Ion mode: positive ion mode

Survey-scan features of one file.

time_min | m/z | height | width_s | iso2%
16.16 | 651.666 | 2.3e1 | 7 | -
16.16 | 110.022 | 2.3e1 | 19 | -
16.16 | 472.499 | 1.1e1 | 6 | -
16.17 | 632.624 | 4.2e1 | 8 | -
16.17 | 716.211 | 1.0e1 | 3 | -
16.17 | 112.115 | 8.1e0 | 3 | -
16.18 | 319.305 | 4.3e1 | 4 | -
16.18 | 146.986 | 4.1e1 | 7 | -
16.18 | 634.641 | 3.8e1 | 5 | -
16.18 | 522.505 | 3.4e1 | 7 | -
16.18 | 649.652 | 2.5e1 | 5 | -
16.18 | 157.085 | 1.6e1 | 8 | -
16.18 | 547.512 | 1.5e1 | 4 | -
16.18 | 548.518 | 3.8e1 | 9 | -
16.18 | 526.542 | 3.3e1 | 4 | -
16.18 | 140.996 | 3.0e1 | 14 | -
16.18 | 635.615 | 2.9e1 | 3 | -
16.18 | 600.545 | 2.7e1 | 11 | -
16.18 | 492.463 | 1.6e1 | 5 | -
16.18 | 478.440 | 1.0e1 | 4 | -
16.19 | 621.610 | 3.0e1 | 4 | -
16.19 | 672.648 | 2.8e1 | 10 | -
16.19 | 677.670 | 2.1e1 | 5 | -
16.19 | 186.987 | 2.0e1 | 4 | -
16.19 | 282.223 | 9.1e0 | 4 | -
16.19 | 112.115 | 8.1e0 | 3 | -
16.19 | 709.731 | 6.1e0 | 5 | -
16.19 | 115.967 | 5.1e0 | 4 | -
16.20 | 567.576 | 3.0e1 | 4 | -
16.20 | 584.605 | 2.6e1 | 2 | -
16.20 | 625.652 | 2.4e1 | 5 | -
16.20 | 675.670 | 2.1e1 | 6 | -
16.21 | 636.647 | 3.9e1 | 3 | -
16.21 | 496.487 | 3.2e1 | 9 | -
16.21 | 602.562 | 3.1e1 | 3 | -
16.21 | 406.332 | 2.7e1 | 5 | -
16.21 | 678.683 | 2.6e1 | 8 | -
16.21 | 615.570 | 2.1e1 | 4 | -
16.21 | 715.680 | 1.3e1 | 3 | -
16.21 | 105.959 | 1.1e1 | 6 | -
